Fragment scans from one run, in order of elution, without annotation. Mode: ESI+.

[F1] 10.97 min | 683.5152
dominant, over 30%: m/z 104.0062	158.9647	162.0499	169.0321	190.0186	205.9097	206.8950	213.0798	216.9157	217.0709	226.9505	247.9767	288.9417	295.1140	296.9064	308.9011	313.1854	341.1944	342.3447	402.0094	439.2123	476.8039	483.4554	495.2625	496.2697	517.4899	551.3166	552.3226	607.3860	608.4012	610.2504	626.4543	643.2840	662.2333	663.4468	664.4426

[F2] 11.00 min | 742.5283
dominant, over 30%: m/z 251.0918	269.1013	742.5207
intermediate, 5 to 30%: m/z 120.9620	121.0656	155.0768	177.0896	183.0461	205.0865	206.8900	207.0976	223.0931	226.9459	233.0797	234.0813	234.1466	239.0929	252.0928	270.1048	271.1050	272.1200	279.2703	289.9539	290.1324	291.2451	308.1483	309.1532	362.1066	381.2246	401.2159	443.8286	520.2766	539.9203	630.3991	635.3670	740.0104

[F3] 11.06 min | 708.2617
dominant, over 30%: m/z 663.4552	667.2313	668.2394	669.2307	708.2592
intermediate, 5 to 30%: m/z 49.0733	120.9866	164.9173	184.0711	216.9161	253.9195	261.8524	262.9537	279.1626	300.9007	322.1285	325.8355	333.1898	374.7278	391.2495	431.8027	431.9101	485.3595	510.9273	521.3794	522.1456	607.4016	614.6053	623.6127	639.7908	664.4459	665.4637	670.2363	685.2371	693.0074	699.6170

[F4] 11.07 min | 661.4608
dominant, over 30%: m/z 661.4589
intermediate, 5 to 30%: m/z 90.9784	147.0107	161.9237	162.9143	178.1094	184.9793	193.0800	197.0782	216.9230	220.9487	221.1675	224.8814	233.0311	242.1051	252.8783	266.2455	282.0565	291.1971	296.3318	320.8240	381.1781	400.8391	432.9974	459.0754	473.9051	476.7744	477.3164	489.3197	490.3343	542.4769	549.3468	550.3469	572.7904	608.3986	620.4594

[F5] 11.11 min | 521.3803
dominant, over 30%: m/z 90.9776	124.0873	132.9886	133.0826	145.9371	148.0484	148.9326	158.0192	176.0302	184.1127	184.8930	190.0243	190.8957	204.9900	216.9223	218.9177	238.9668	252.8787	270.2787	270.3114	271.2843	299.1208	315.1949	324.2554	336.9273	342.4230	378.2577	405.0936	446.5001	451.2510	453.1830	475.5083	479.3916	504.5671	519.2430	521.3860

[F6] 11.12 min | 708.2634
dominant, over 30%: m/z 667.2380	669.2393
intermediate, 5 to 30%: m/z 99.1146	158.9682	172.8690	185.0828	197.0757	200.9570	250.1390	298.9799	325.9926	352.8006	358.9697	362.7422	398.9156	406.8680	409.0885	443.9582	455.0257	498.9164	506.7621	540.7981	600.7429	648.4543	663.4330	664.4165	668.2337	670.2240	670.2747	671.6973	685.2505	704.4601	705.2462	705.4683	706.5336	708.2542

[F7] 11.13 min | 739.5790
dominant, over 30%: m/z 251.0882	269.0996	308.1481	326.1555
intermediate, 5 to 30%: m/z 44.9804	115.0780	147.0146	161.0899	164.9325	204.1565	233.0776	244.1273	253.0616	262.1460	262.8149	270.1053	272.1348	275.8508	280.1518	287.0898	288.1211	290.1375	306.1331	309.1497	311.0108	324.1318	325.0930	348.1443	381.2255	382.2280	404.2730	493.3496	498.8800	572.4190	630.3997	632.4001

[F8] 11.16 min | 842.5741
dominant, over 30%: m/z 842.5743
intermediate, 5 to 30%: m/z 124.0851	136.0087	145.0857	150.9260	190.0179	196.8635	216.9163	217.1037	226.9452	232.9025	238.0426	243.9275	256.1897	307.0738	308.0709	309.1535	318.1743	346.1610	347.1700	352.8938	364.1757	365.1784	431.2745	440.2129	482.3077	502.7734	514.9213	600.8059	615.3354	661.4712	688.4990	708.2781	737.8643	838.6278	840.7184

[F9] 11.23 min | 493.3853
dominant, over 30%: m/z 269.1358	381.2597	493.3847
intermediate, 5 to 30%: m/z 90.9768	91.0508	95.0895	105.0107	109.0933	119.9354	153.0119	158.9655	161.9925	162.0533	162.9929	174.9982	176.0649	181.0883	184.8874	184.9827	185.8868	190.8991	223.1427	233.0245	242.2822	246.8835	253.9267	257.2656	270.1371	270.3035	278.2807	282.2968	298.8121	310.8344	382.2683	447.3374	465.3081

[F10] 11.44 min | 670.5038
dominant, over 30%: m/z 670.5032
intermediate, 5 to 30%: m/z 163.1132	165.0842	169.1032	177.0876	181.0593	193.1226	196.1066	204.1358	205.1389	206.1424	221.1037	250.1339	253.1834	265.1680	276.8076	280.1316	283.2546	309.2040	321.2177	333.2099	354.2001	360.1663	383.4036	395.2808	428.2317	446.2528	447.2586	526.3681	558.2993	558.3752	558.4435	559.3833	638.5632	667.5336	668.4327

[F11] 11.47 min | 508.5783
dominant, over 30%: m/z 508.5783
intermediate, 5 to 30%: m/z 256.2601	282.3177	284.2935	505.5196
minor, up to 5%: m/z 89.0586	144.1346	160.0878	193.8935	223.1385	225.0878	226.1000	227.1804	236.2369	241.0892	250.2432	254.2814	256.2930	257.2636	257.3083	258.2690	266.2917	268.3003	277.0516	283.1768	283.2638	283.7458	287.1818	303.7428	319.2210	324.3454	343.1928	372.1090	469.4552	491.5073	504.4831

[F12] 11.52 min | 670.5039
dominant, over 30%: m/z 670.5054
intermediate, 5 to 30%: m/z 204.1380	239.0926	277.1264	446.2552	558.3795	559.3809
minor, up to 5%: m/z 80.9526	118.0901	152.0009	167.0055	175.1118	181.0486	186.1398	196.1484	205.1445	218.2046	239.1277	260.9668	266.1401	276.1173	278.1219	294.1406	302.2488	334.1305	336.2031	361.2235	362.8424	404.3196	428.2495	428.2870	432.4004	493.8121	559.1573	560.3783	663.6512

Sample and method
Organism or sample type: Homo sapiens
Acquired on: maXis
Sample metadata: method: C18 reversed-phase, positive ESI, maXis qTOF; material: sputum
Dataset: Cross Sectional CF Sputum Samples
